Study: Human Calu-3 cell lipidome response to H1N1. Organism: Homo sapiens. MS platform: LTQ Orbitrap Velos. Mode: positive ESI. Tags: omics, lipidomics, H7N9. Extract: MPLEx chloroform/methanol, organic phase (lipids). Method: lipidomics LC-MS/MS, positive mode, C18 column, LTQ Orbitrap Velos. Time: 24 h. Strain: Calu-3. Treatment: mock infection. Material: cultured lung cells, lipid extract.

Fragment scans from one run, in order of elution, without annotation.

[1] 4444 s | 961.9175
{mz 944.3134 intens 999 | mz 945.0222 intens 906 | mz 926.4313 intens 838 | mz 923.9153 intens 307 | mz 945.9872 intens 292 | mz 874.3130 intens 252 | mz 655.1717 intens 251 | mz 888.9839 intens 234 | mz 679.5864 intens 231 | mz 383.2896 intens 230 | mz 934.7028 intens 225 | mz 627.6446 intens 222 | mz 712.6614 intens 220 | mz 922.8073 intens 218 | mz 773.1376 intens 204 | mz 560.6505 intens 202 | mz 922.0836 intens 199 | mz 291.2900 intens 184}

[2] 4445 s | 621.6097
{mz 621.6009 intens 999 | mz 281.2629 intens 324 | mz 603.4014 intens 279 | mz 549.4653 intens 199 | mz 509.2043 intens 186 | mz 435.4482 intens 151 | mz 169.2164 intens 116 | mz 577.5394 intens 104 | mz 339.4034 intens 96 | mz 375.4595 intens 89 | mz 560.9338 intens 85 | mz 551.6335 intens 82 | mz 263.1306 intens 81 | mz 565.3429 intens 77 | mz 295.1210 intens 74 | mz 563.5441 intens 70 | mz 322.1704 intens 70 | mz 401.3898 intens 59}

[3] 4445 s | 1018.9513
{mz 719.6716 intens 999 | mz 718.6686 intens 659 | mz 604.5291 intens 392 | mz 605.5324 intens 306 | mz 95.0843 intens 296 | mz 717.6615 intens 236 | mz 265.2491 intens 185 | mz 97.1000 intens 167 | mz 109.1000 intens 135 | mz 691.6382 intens 122 | mz 121.0997 intens 120 | mz 603.5237 intens 112 | mz 135.1151 intens 112 | mz 690.6400 intens 108 | mz 266.2520 intens 100 | mz 111.1153 intens 97 | mz 123.1149 intens 92 | mz 633.5642 intens 79}

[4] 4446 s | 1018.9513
{mz 718.7471 intens 999 | mz 719.8363 intens 713 | mz 604.5840 intens 471 | mz 717.8024 intens 343 | mz 605.6187 intens 317 | mz 1001.9850 intens 227 | mz 603.6195 intens 226 | mz 1000.9816 intens 201 | mz 690.7988 intens 175 | mz 632.7408 intens 141 | mz 691.8246 intens 135 | mz 716.7511 intens 112 | mz 633.6793 intens 105 | mz 745.8066 intens 88 | mz 606.6776 intens 85 | mz 689.7842 intens 68 | mz 631.7791 intens 51 | mz 607.6344 intens 44}

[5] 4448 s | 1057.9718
{mz 1041.1975 intens 999 | mz 660.7495 intens 535 | mz 805.7551 intens 400 | mz 603.5217 intens 266 | mz 1022.1104 intens 265 | mz 688.4780 intens 259 | mz 674.6753 intens 247 | mz 802.8400 intens 241 | mz 659.7251 intens 222 | mz 758.7828 intens 220 | mz 731.2366 intens 207 | mz 757.7598 intens 205 | mz 787.0127 intens 195 | mz 1021.2654 intens 181 | mz 976.4950 intens 172 | mz 729.8607 intens 168 | mz 924.1519 intens 161 | mz 829.9308 intens 152}

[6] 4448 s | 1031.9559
{mz 732.6838 intens 999 | mz 95.0844 intens 595 | mz 109.0998 intens 495 | mz 620.5577 intens 450 | mz 758.6943 intens 401 | mz 97.1001 intens 368 | mz 704.6573 intens 339 | mz 619.5581 intens 317 | mz 718.6707 intens 299 | mz 731.6829 intens 278 | mz 184.0712 intens 251 | mz 123.1153 intens 242 | mz 634.5756 intens 234 | mz 311.2322 intens 231 | mz 648.5903 intens 224 | mz 730.6679 intens 223 | mz 265.2489 intens 216 | mz 606.5438 intens 214}

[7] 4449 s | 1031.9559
{mz 1015.0486 intens 999 | mz 732.7761 intens 971 | mz 718.8412 intens 792 | mz 704.6549 intens 586 | mz 758.9062 intens 526 | mz 1014.2877 intens 475 | mz 676.7833 intens 472 | mz 648.7073 intens 423 | mz 731.6959 intens 406 | mz 744.8750 intens 386 | mz 620.7034 intens 373 | mz 619.7125 intens 351 | mz 646.7245 intens 316 | mz 716.8193 intens 306 | mz 730.7462 intens 299 | mz 647.6306 intens 294 | mz 703.7118 intens 293 | mz 592.5531 intens 292}

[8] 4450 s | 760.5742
{mz 183.9613 intens 999 | mz 742.9576 intens 98 | mz 547.3719 intens 42 | mz 742.0133 intens 35 | mz 743.8636 intens 31}

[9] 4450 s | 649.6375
{mz 649.6400 intens 999 | mz 97.1000 intens 374 | mz 95.0842 intens 350 | mz 123.1155 intens 300 | mz 109.0998 intens 297 | mz 111.1153 intens 192 | mz 99.1156 intens 130 | mz 137.1303 intens 121 | mz 239.2336 intens 103 | mz 257.2458 intens 87 | mz 478.7722 intens 82 | mz 121.0990 intens 79 | mz 135.1149 intens 77 | mz 98.9980 intens 75 | mz 592.3004 intens 65 | mz 126.9350 intens 64 | mz 128.9120 intens 60 | mz 189.1932 intens 55}

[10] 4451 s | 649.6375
{mz 631.4918 intens 999 | mz 632.4189 intens 916 | mz 589.5070 intens 297 | mz 225.1900 intens 234 | mz 537.2755 intens 201 | mz 141.1174 intens 201 | mz 197.2120 intens 179 | mz 267.2515 intens 179 | mz 155.1691 intens 179 | mz 606.5624 intens 179 | mz 393.4640 intens 131 | mz 183.1761 intens 130 | mz 594.7903 intens 127 | mz 407.0990 intens 126 | mz 571.5026 intens 114 | mz 605.4232 intens 113 | mz 169.2085 intens 112 | mz 411.1511 intens 106}

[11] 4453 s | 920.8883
{mz 861.7317 intens 999 | mz 902.9633 intens 500 | mz 619.6221 intens 272 | mz 862.7988 intens 264 | mz 639.7848 intens 262 | mz 860.6879 intens 259 | mz 664.8500 intens 255 | mz 473.4644 intens 236 | mz 903.9082 intens 233 | mz 883.0425 intens 232 | mz 886.8784 intens 194 | mz 737.6238 intens 193 | mz 353.2852 intens 192 | mz 891.1992 intens 188 | mz 879.2875 intens 162 | mz 882.0044 intens 159 | mz 620.5810 intens 156 | mz 808.8517 intens 153}

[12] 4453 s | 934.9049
{mz 184.0707 intens 999 | mz 185.0742 intens 141 | mz 95.0846 intens 83 | mz 662.6091 intens 80 | mz 205.9569 intens 59 | mz 636.5998 intens 51 | mz 525.1212 intens 50 | mz 385.4627 intens 45 | mz 395.0836 intens 45 | mz 762.4832 intens 44 | mz 450.1781 intens 44 | mz 338.8304 intens 43 | mz 742.0098 intens 41 | mz 98.0788 intens 39}

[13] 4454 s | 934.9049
{mz 918.8582 intens 999 | mz 917.3816 intens 995 | mz 918.1511 intens 644 | mz 662.7836 intens 588 | mz 653.5638 intens 572 | mz 578.6678 intens 460 | mz 549.5134 intens 453 | mz 625.5486 intens 422 | mz 664.4293 intens 347 | mz 552.5892 intens 325 | mz 876.0864 intens 314 | mz 636.9697 intens 266 | mz 606.9130 intens 255 | mz 919.7601 intens 244 | mz 693.0839 intens 240 | mz 683.1217 intens 232 | mz 876.7184 intens 228 | mz 661.8110 intens 221}

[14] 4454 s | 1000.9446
{mz 184.0708 intens 999 | mz 389.0270 intens 366 | mz 388.0259 intens 281 | mz 701.6247 intens 250 | mz 390.0269 intens 231 | mz 424.0022 intens 219 | mz 109.1000 intens 166 | mz 426.0099 intens 157 | mz 603.5201 intens 129 | mz 384.3993 intens 115 | mz 495.7095 intens 115 | mz 207.2172 intens 110 | mz 415.7674 intens 107 | mz 893.2462 intens 105 | mz 375.3105 intens 102 | mz 130.8277 intens 102 | mz 240.7410 intens 99 | mz 610.7591 intens 99}

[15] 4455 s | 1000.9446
{mz 983.9659 intens 999 | mz 701.7014 intens 507 | mz 982.4883 intens 300 | mz 673.7134 intens 245 | mz 983.2911 intens 211 | mz 715.7903 intens 152 | mz 992.0225 intens 125 | mz 940.8218 intens 115 | mz 589.6796 intens 97 | mz 741.7623 intens 95 | mz 941.6176 intens 94 | mz 617.7327 intens 91 | mz 390.0587 intens 75 | mz 425.1754 intens 68 | mz 645.7220 intens 66 | mz 964.5308 intens 63 | mz 966.0878 intens 62 | mz 992.9929 intens 61}

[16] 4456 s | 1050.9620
{mz 1032.9408 intens 999 | mz 991.7028 intens 360 | mz 1033.6638 intens 298 | mz 994.9850 intens 258 | mz 1021.9714 intens 253 | mz 472.5223 intens 246 | mz 794.6420 intens 246 | mz 1041.8955 intens 225 | mz 1020.4606 intens 209 | mz 791.7004 intens 181 | mz 1019.3110 intens 177 | mz 938.9529 intens 167 | mz 1037.1971 intens 167 | mz 978.9579 intens 165 | mz 981.1221 intens 122 | mz 864.5569 intens 121 | mz 684.7612 intens 114 | mz 951.0107 intens 111}

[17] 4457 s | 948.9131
{mz 948.9214 intens 999 | mz 931.7810 intens 318 | mz 888.9293 intens 216 | mz 930.5667 intens 140 | mz 663.6927 intens 86 | mz 677.6010 intens 62 | mz 920.0962 intens 59 | mz 878.6149 intens 54 | mz 836.8495 intens 52 | mz 675.6859 intens 46 | mz 692.6542 intens 45 | mz 907.9518 intens 44 | mz 913.3330 intens 44 | mz 287.2969 intens 41 | mz 283.2848 intens 40 | mz 558.5563 intens 38 | mz 702.0918 intens 36 | mz 480.3723 intens 34}

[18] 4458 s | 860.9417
{mz 184.0704 intens 999 | mz 185.0739 intens 190 | mz 186.0749 intens 92 | mz 95.0842 intens 48 | mz 123.1156 intens 38 | mz 109.0994 intens 37}

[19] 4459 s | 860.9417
{mz 842.9296 intens 999 | mz 843.8790 intens 433 | mz 604.6104 intens 243 | mz 824.6427 intens 229 | mz 608.3203 intens 206 | mz 816.0139 intens 206 | mz 818.7563 intens 203 | mz 825.5334 intens 195 | mz 184.9742 intens 188 | mz 800.8359 intens 175 | mz 719.8982 intens 165 | mz 530.4763 intens 165 | mz 184.0048 intens 145 | mz 638.7244 intens 143 | mz 492.5118 intens 143 | mz 589.4727 intens 134 | mz 741.7760 intens 133 | mz 605.6946 intens 129}

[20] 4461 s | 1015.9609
{mz 998.0924 intens 999 | mz 998.9452 intens 840 | mz 715.6870 intens 670 | mz 716.7134 intens 599 | mz 688.8161 intens 511 | mz 604.8055 intens 473 | mz 997.4258 intens 441 | mz 956.0190 intens 398 | mz 631.7900 intens 340 | mz 603.8394 intens 322 | mz 1000.0513 intens 286 | mz 602.9656 intens 281 | mz 601.8131 intens 263 | mz 981.2584 intens 204 | mz 973.1558 intens 178 | mz 659.6915 intens 165 | mz 954.2461 intens 159 | mz 773.9729 intens 147}

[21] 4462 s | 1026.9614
{mz 1010.0201 intens 999 | mz 1009.1572 intens 314 | mz 673.7311 intens 261 | mz 1008.2743 intens 153 | mz 727.8282 intens 148 | mz 678.7004 intens 133 | mz 969.1803 intens 112 | mz 769.8297 intens 95 | mz 968.0214 intens 94 | mz 645.6278 intens 92 | mz 390.1163 intens 81 | mz 705.8485 intens 80 | mz 643.7086 intens 78 | mz 741.7551 intens 68 | mz 679.7791 intens 66 | mz 729.7354 intens 65 | mz 754.4098 intens 61 | mz 699.7577 intens 56}

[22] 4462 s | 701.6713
{mz 97.1000 intens 999 | mz 111.1154 intens 536 | mz 95.0844 intens 265 | mz 109.0998 intens 200 | mz 125.1308 intens 121 | mz 123.1153 intens 107 | mz 701.6709 intens 106 | mz 121.0996 intens 96 | mz 135.1151 intens 84 | mz 137.1306 intens 51 | mz 149.1305 intens 49 | mz 107.0841 intens 36 | mz 293.2795 intens 31 | mz 93.0687 intens 31}

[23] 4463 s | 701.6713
{mz 391.3781 intens 999 | mz 307.3193 intens 640 | mz 373.4015 intens 571 | mz 401.4742 intens 279 | mz 683.8348 intens 212 | mz 289.2724 intens 183 | mz 335.3953 intens 172 | mz 351.3133 intens 162 | mz 219.2213 intens 128 | mz 363.4144 intens 110 | mz 317.3853 intens 100 | mz 251.2605 intens 100 | mz 177.2104 intens 94 | mz 179.1134 intens 84 | mz 207.0913 intens 84 | mz 643.6035 intens 83 | mz 321.3346 intens 79 | mz 309.2109 intens 79}

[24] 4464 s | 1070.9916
{mz 687.7134 intens 999 | mz 771.9148 intens 783 | mz 1054.0657 intens 608 | mz 715.7513 intens 436 | mz 659.5579 intens 296 | mz 661.7877 intens 272 | mz 743.8479 intens 239 | mz 713.3046 intens 209 | mz 1027.1716 intens 196 | mz 685.6644 intens 190 | mz 1036.0876 intens 159 | mz 769.6915 intens 149 | mz 968.7197 intens 146 | mz 798.1826 intens 107 | mz 1055.2219 intens 94 | mz 847.8914 intens 94 | mz 1024.9117 intens 93 | mz 390.1089 intens 91}

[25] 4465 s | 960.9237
{mz 943.5762 intens 999 | mz 662.6066 intens 588 | mz 915.8497 intens 529 | mz 704.8451 intens 496 | mz 646.7335 intens 353 | mz 901.9602 intens 328 | mz 678.4154 intens 314 | mz 680.2178 intens 304 | mz 549.3000 intens 298 | mz 688.7645 intens 290 | mz 944.9275 intens 284 | mz 926.8993 intens 262 | mz 705.7949 intens 237 | mz 933.3860 intens 222 | mz 659.8083 intens 221 | mz 946.1949 intens 219 | mz 579.7667 intens 214 | mz 693.7581 intens 211}

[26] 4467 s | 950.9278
{mz 677.7955 intens 999 | mz 933.9233 intens 727 | mz 565.5475 intens 422 | mz 695.6235 intens 311 | mz 651.7238 intens 304 | mz 933.2184 intens 301 | mz 649.6646 intens 220 | mz 673.7234 intens 208 | mz 676.7147 intens 200 | mz 605.5991 intens 181 | mz 929.1653 intens 168 | mz 663.5754 intens 164 | mz 691.8251 intens 158 | mz 915.7899 intens 154 | mz 932.2444 intens 148 | mz 650.8561 intens 138 | mz 922.2931 intens 131 | mz 904.9098 intens 122}

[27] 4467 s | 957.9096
{mz 97.1000 intens 999 | mz 257.2437 intens 616 | mz 111.1153 intens 555 | mz 95.0844 intens 536 | mz 109.0998 intens 364 | mz 285.2749 intens 260 | mz 135.1151 intens 243 | mz 123.1153 intens 210 | mz 125.1307 intens 209 | mz 149.1301 intens 186 | mz 163.1460 intens 162 | mz 121.0994 intens 149 | mz 177.1612 intens 116 | mz 137.1303 intens 116 | mz 265.2498 intens 113 | mz 701.6720 intens 106 | mz 605.5433 intens 96 | mz 153.1252 intens 95}

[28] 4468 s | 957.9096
{mz 701.7103 intens 999 | mz 675.7847 intens 635 | mz 647.7548 intens 333 | mz 673.7979 intens 245 | mz 563.6145 intens 216 | mz 715.7848 intens 120 | mz 605.6656 intens 117 | mz 591.6740 intens 96 | mz 683.7289 intens 88 | mz 589.6295 intens 82 | mz 939.8905 intens 76 | mz 689.7064 intens 66 | mz 619.8156 intens 55 | mz 577.5476 intens 47 | mz 321.3691 intens 45 | mz 645.5828 intens 41 | mz 703.6152 intens 38 | mz 433.4519 intens 31}

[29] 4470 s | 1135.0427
{mz 1117.0673 intens 999 | mz 1118.3014 intens 571 | mz 1081.6206 intens 278 | mz 1075.2720 intens 263 | mz 1007.1025 intens 260 | mz 981.0105 intens 259 | mz 1085.0782 intens 253 | mz 1105.2566 intens 248 | mz 755.7932 intens 217 | mz 1089.1438 intens 205 | mz 1083.8323 intens 178 | mz 471.8930 intens 148 | mz 1077.3896 intens 145 | mz 1071.6030 intens 142 | mz 1090.1732 intens 139 | mz 860.9565 intens 132 | mz 756.7032 intens 125 | mz 742.2021 intens 123}

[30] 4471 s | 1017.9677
{mz 718.6978 intens 999 | mz 999.6562 intens 881 | mz 1000.9576 intens 735 | mz 690.7070 intens 641 | mz 603.5798 intens 433 | mz 717.8459 intens 421 | mz 606.6479 intens 395 | mz 578.5320 intens 391 | mz 744.3706 intens 329 | mz 604.6532 intens 320 | mz 426.0983 intens 281 | mz 716.7878 intens 279 | mz 746.5110 intens 232 | mz 880.7924 intens 190 | mz 957.4491 intens 180 | mz 689.7095 intens 166 | mz 605.6036 intens 157 | mz 688.8031 intens 149}

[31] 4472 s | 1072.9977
{mz 661.6767 intens 999 | mz 425.9193 intens 874 | mz 1056.3154 intens 687 | mz 1054.5690 intens 650 | mz 1055.4443 intens 634 | mz 660.6349 intens 617 | mz 1014.9594 intens 494 | mz 1023.1747 intens 379 | mz 802.4677 intens 375 | mz 817.1663 intens 348 | mz 689.5770 intens 346 | mz 686.5376 intens 343 | mz 820.3063 intens 323 | mz 771.6194 intens 322 | mz 1026.0756 intens 316 | mz 997.8682 intens 308 | mz 746.2905 intens 297 | mz 651.8966 intens 283}

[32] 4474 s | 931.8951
{mz 675.6879 intens 999 | mz 563.5588 intens 542 | mz 649.7869 intens 243 | mz 647.7324 intens 149 | mz 663.7035 intens 146 | mz 632.6005 intens 134 | mz 604.6356 intens 114 | mz 579.6327 intens 112 | mz 703.6646 intens 94 | mz 631.8087 intens 72 | mz 915.1831 intens 70 | mz 913.5032 intens 68 | mz 565.6251 intens 66 | mz 676.2969 intens 64 | mz 577.6852 intens 63 | mz 535.5721 intens 61 | mz 918.1616 intens 51 | mz 619.6195 intens 51}

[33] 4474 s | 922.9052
{mz 184.0704 intens 999 | mz 290.1084 intens 63 | mz 457.2604 intens 58 | mz 507.0806 intens 51 | mz 386.1389 intens 49 | mz 560.9831 intens 48 | mz 899.2597 intens 46 | mz 265.1752 intens 46 | mz 617.6118 intens 45 | mz 319.3058 intens 42 | mz 256.8419 intens 41}

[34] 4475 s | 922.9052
{mz 904.6116 intens 999 | mz 863.8569 intens 983 | mz 905.9324 intens 860 | mz 882.1587 intens 613 | mz 811.7406 intens 564 | mz 883.1877 intens 475 | mz 822.9689 intens 439 | mz 496.2361 intens 435 | mz 633.5481 intens 284 | mz 862.5712 intens 274 | mz 723.5303 intens 232 | mz 600.1342 intens 216 | mz 886.1376 intens 214 | mz 795.7405 intens 211 | mz 270.2228 intens 208 | mz 808.8861 intens 207 | mz 544.4532 intens 171 | mz 575.5460 intens 162}

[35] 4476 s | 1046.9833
{mz 747.8807 intens 999 | mz 746.8938 intens 976 | mz 719.8331 intens 621 | mz 633.6228 intens 579 | mz 1030.1281 intens 578 | mz 632.6415 intens 544 | mz 718.8030 intens 538 | mz 660.7145 intens 471 | mz 631.7208 intens 310 | mz 578.5867 intens 287 | mz 661.7457 intens 277 | mz 1029.4037 intens 255 | mz 690.7756 intens 232 | mz 773.9509 intens 228 | mz 745.8179 intens 216 | mz 425.9621 intens 196 | mz 773.0646 intens 154 | mz 605.5962 intens 152}

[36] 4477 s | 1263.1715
{mz 1247.5168 intens 999 | mz 1245.7163 intens 686 | mz 1246.7860 intens 647 | mz 1029.1119 intens 372 | mz 857.6952 intens 295 | mz 283.3394 intens 283 | mz 1206.3682 intens 243 | mz 1233.9030 intens 228 | mz 673.7200 intens 228 | mz 880.0601 intens 213 | mz 257.3009 intens 210 | mz 749.9068 intens 203 | mz 964.0544 intens 200 | mz 659.7872 intens 187 | mz 1228.3977 intens 186 | mz 939.9707 intens 175 | mz 1189.8204 intens 171 | mz 901.5679 intens 170}

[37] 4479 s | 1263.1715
{mz 1216.7104 intens 999 | mz 1205.3851 intens 928 | mz 1233.3251 intens 638 | mz 1245.5012 intens 634 | mz 1222.0613 intens 535 | mz 1248.3414 intens 533 | mz 1234.5264 intens 516 | mz 1244.6681 intens 497 | mz 1219.4037 intens 482 | mz 923.7115 intens 351 | mz 831.7329 intens 340 | mz 1133.3822 intens 340 | mz 1048.4984 intens 325 | mz 787.5500 intens 314 | mz 1210.7391 intens 313 | mz 1111.1667 intens 305 | mz 1203.5894 intens 296 | mz 986.0474 intens 280}

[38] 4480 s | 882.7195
{mz 183.9376 intens 999 | mz 864.5490 intens 182 | mz 599.5341 intens 144 | mz 822.7327 intens 113 | mz 616.6187 intens 84 | mz 699.8469 intens 63 | mz 642.6843 intens 62 | mz 600.6118 intens 60 | mz 626.6802 intens 44 | mz 782.7628 intens 41 | mz 625.5610 intens 37 | mz 823.9235 intens 37 | mz 620.7307 intens 34 | mz 697.2365 intens 32}

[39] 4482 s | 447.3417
{mz 289.1453 intens 999 | mz 141.0611 intens 699 | mz 307.1099 intens 287 | mz 429.3881 intens 188 | mz 85.0919 intens 78 | mz 430.2764 intens 63 | mz 148.9786 intens 57 | mz 411.2258 intens 46 | mz 387.2570 intens 46}

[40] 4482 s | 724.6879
{mz 361.2691 intens 999 | mz 364.2554 intens 312 | mz 203.1765 intens 253 | mz 119.0840 intens 203 | mz 133.0996 intens 164 | mz 91.0529 intens 135 | mz 109.1000 intens 128 | mz 135.1149 intens 125 | mz 95.0842 intens 120 | mz 266.2813 intens 107 | mz 121.0995 intens 99 | mz 107.0842 intens 87 | mz 133.0846 intens 86 | mz 269.2218 intens 83 | mz 129.0532 intens 77 | mz 105.0694 intens 71 | mz 602.4781 intens 68 | mz 93.0689 intens 66}

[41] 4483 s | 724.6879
{mz 364.2439 intens 999 | mz 706.6168 intens 613 | mz 361.3234 intens 349 | mz 707.5581 intens 269 | mz 681.6095 intens 187 | mz 697.0115 intens 153 | mz 666.5409 intens 131 | mz 664.6034 intens 84 | mz 694.8195 intens 73 | mz 465.3689 intens 55 | mz 625.4506 intens 55 | mz 682.4730 intens 53 | mz 612.7421 intens 50 | mz 688.1776 intens 47 | mz 647.6776 intens 47 | mz 715.9791 intens 46 | mz 689.6282 intens 36 | mz 692.3458 intens 36}

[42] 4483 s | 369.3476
{mz 369.3467 intens 999 | mz 147.1149 intens 129 | mz 161.1304 intens 127 | mz 135.1151 intens 114 | mz 327.0737 intens 75 | mz 175.1457 intens 71 | mz 109.0999 intens 69 | mz 149.1304 intens 61 | mz 215.1764 intens 59 | mz 243.2074 intens 58 | mz 95.0844 intens 56 | mz 259.2386 intens 53 | mz 189.1612 intens 51 | mz 203.1766 intens 49 | mz 257.2229 intens 47 | mz 287.2694 intens 44 | mz 123.1153 intens 43 | mz 233.2232 intens 42}

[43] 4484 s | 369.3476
{mz 243.1859 intens 999 | mz 287.2467 intens 741 | mz 233.1968 intens 709 | mz 203.1382 intens 592 | mz 257.2043 intens 546 | mz 259.2788 intens 526 | mz 189.1320 intens 505 | mz 273.2709 intens 500 | mz 161.1267 intens 461 | mz 147.0664 intens 425 | mz 351.2111 intens 420 | mz 215.1373 intens 409 | mz 327.1136 intens 383 | mz 175.1353 intens 371 | mz 135.0755 intens 362 | mz 219.2261 intens 341 | mz 229.1630 intens 292 | mz 217.1598 intens 288}

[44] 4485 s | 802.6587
{mz 184.0003 intens 999 | mz 785.3412 intens 35 | mz 759.6664 intens 34 | mz 689.7413 intens 32}

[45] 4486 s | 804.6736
{mz 184.0253 intens 999 | mz 786.8147 intens 73 | mz 663.5585 intens 37 | mz 787.7681 intens 37}

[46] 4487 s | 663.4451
{mz 495.2590 intens 999 | mz 551.3201 intens 701 | mz 607.3818 intens 198 | mz 439.1967 intens 129}

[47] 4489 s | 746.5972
{mz 183.9985 intens 999 | mz 605.5828 intens 156 | mz 547.3760 intens 79 | mz 728.7454 intens 52 | mz 729.4913 intens 39 | mz 727.7981 intens 38}

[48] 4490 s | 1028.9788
{mz 1012.0730 intens 999 | mz 1010.9698 intens 439 | mz 729.8524 intens 328 | mz 701.8418 intens 226 | mz 426.0599 intens 199 | mz 755.9095 intens 165 | mz 679.8069 intens 160 | mz 633.5253 intens 144 | mz 994.1208 intens 142 | mz 992.8710 intens 109 | mz 1007.5944 intens 102 | mz 645.8469 intens 98 | mz 745.1592 intens 93 | mz 985.2113 intens 91 | mz 647.8041 intens 84 | mz 939.9087 intens 82 | mz 659.6444 intens 80 | mz 770.7882 intens 74}

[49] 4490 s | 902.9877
{mz 603.5257 intens 999 | mz 184.0706 intens 725 | mz 265.2487 intens 144 | mz 95.0844 intens 106 | mz 109.1001 intens 97 | mz 605.5373 intens 74 | mz 247.2392 intens 70 | mz 135.1143 intens 64 | mz 121.0997 intens 64 | mz 601.5109 intens 63 | mz 97.1003 intens 62 | mz 149.1298 intens 58 | mz 577.5078 intens 49 | mz 111.1155 intens 46 | mz 123.1145 intens 46 | mz 185.0746 intens 39 | mz 135.0789 intens 34 | mz 163.1474 intens 33}

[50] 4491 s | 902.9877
{mz 603.5347 intens 999 | mz 843.6150 intens 315 | mz 885.8226 intens 309 | mz 844.6954 intens 95 | mz 884.9143 intens 60 | mz 629.6946 intens 51 | mz 604.5212 intens 49 | mz 605.5957 intens 41 | mz 601.6275 intens 41 | mz 828.8523 intens 38 | mz 575.6575 intens 36 | mz 866.9716 intens 33 | mz 631.5604 intens 32 | mz 579.4197 intens 31}

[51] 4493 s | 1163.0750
{mz 1145.0392 intens 999 | mz 861.7382 intens 614 | mz 1145.8156 intens 442 | mz 1140.0889 intens 402 | mz 1089.0668 intens 379 | mz 1161.3359 intens 323 | mz 330.9933 intens 316 | mz 1105.1780 intens 293 | mz 890.1262 intens 288 | mz 1049.8391 intens 288 | mz 1102.9475 intens 272 | mz 1118.7166 intens 271 | mz 1120.8226 intens 242 | mz 514.2057 intens 237 | mz 839.7506 intens 228 | mz 1122.4877 intens 213 | mz 1061.0858 intens 188 | mz 794.8787 intens 169}

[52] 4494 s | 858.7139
{mz 184.0876 intens 999 | mz 840.6526 intens 132 | mz 841.5795 intens 114 | mz 184.9893 intens 104 | mz 186.0944 intens 60 | mz 798.7528 intens 40 | mz 594.6996 intens 35}

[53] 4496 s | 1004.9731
{mz 988.0847 intens 999 | mz 987.2959 intens 481 | mz 731.7891 intens 406 | mz 730.7789 intens 396 | mz 676.9248 intens 220 | mz 620.7045 intens 207 | mz 705.8970 intens 202 | mz 986.3058 intens 190 | mz 966.0472 intens 154 | mz 677.8179 intens 146 | mz 704.8270 intens 136 | mz 970.1598 intens 129 | mz 703.9427 intens 128 | mz 648.8467 intens 127 | mz 634.6908 intens 127 | mz 649.6179 intens 117 | mz 968.9436 intens 96 | mz 621.6227 intens 85}

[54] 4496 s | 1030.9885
{mz 184.0709 intens 999 | mz 390.0307 intens 765 | mz 240.1841 intens 155 | mz 736.3762 intens 141 | mz 791.5695 intens 139 | mz 237.7558 intens 121 | mz 195.0260 intens 119 | mz 156.0939 intens 114 | mz 93.9292 intens 113 | mz 158.7986 intens 111 | mz 107.9274 intens 103}

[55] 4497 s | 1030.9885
{mz 1014.0586 intens 999 | mz 1012.8735 intens 317 | mz 757.8752 intens 231 | mz 677.8113 intens 230 | mz 731.8716 intens 194 | mz 676.0052 intens 185 | mz 730.9130 intens 177 | mz 759.9927 intens 169 | mz 973.8461 intens 133 | mz 676.9048 intens 125 | mz 994.4899 intens 116 | mz 756.0908 intens 108 | mz 1010.3125 intens 107 | mz 1023.3115 intens 101 | mz 756.8114 intens 98 | mz 674.7827 intens 84 | mz 958.3790 intens 82 | mz 993.1414 intens 82}

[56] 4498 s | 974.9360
{mz 675.7752 intens 999 | mz 939.1743 intens 915 | mz 957.9550 intens 856 | mz 956.5178 intens 818 | mz 915.1260 intens 463 | mz 790.8661 intens 398 | mz 844.4287 intens 394 | mz 951.9821 intens 390 | mz 673.6158 intens 338 | mz 916.4296 intens 331 | mz 419.2861 intens 330 | mz 905.9700 intens 322 | mz 934.1116 intens 313 | mz 326.2834 intens 300 | mz 890.3138 intens 298 | mz 689.4125 intens 288 | mz 425.1226 intens 281 | mz 631.3515 intens 258}

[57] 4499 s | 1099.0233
{mz 715.6836 intens 999 | mz 1082.1210 intens 539 | mz 425.9901 intens 521 | mz 687.9314 intens 428 | mz 799.8779 intens 396 | mz 1081.0343 intens 293 | mz 425.0193 intens 202 | mz 689.8162 intens 199 | mz 631.6992 intens 170 | mz 603.5328 intens 161 | mz 1055.4050 intens 117 | mz 800.9069 intens 116 | mz 1077.8627 intens 105 | mz 389.1155 intens 100 | mz 1037.4143 intens 100 | mz 717.7081 intens 94 | mz 857.4822 intens 91 | mz 659.5685 intens 87}

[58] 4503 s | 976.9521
{mz 958.9673 intens 999 | mz 959.9382 intens 807 | mz 917.5526 intens 424 | mz 916.6227 intens 418 | mz 589.4896 intens 345 | mz 786.3195 intens 343 | mz 703.9902 intens 334 | mz 940.0497 intens 302 | mz 749.8800 intens 284 | mz 933.5635 intens 273 | mz 862.8153 intens 269 | mz 673.7858 intens 267 | mz 945.6613 intens 255 | mz 441.3130 intens 234 | mz 789.5403 intens 214 | mz 390.0335 intens 212 | mz 874.5544 intens 211 | mz 837.2465 intens 210}

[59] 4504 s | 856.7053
{mz 183.9528 intens 999 | mz 592.5188 intens 48}

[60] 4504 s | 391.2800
{mz 279.1384 intens 999 | mz 149.0045 intens 845 | mz 113.0847 intens 267 | mz 167.0144 intens 214 | mz 261.1526 intens 183 | mz 373.3276 intens 87}
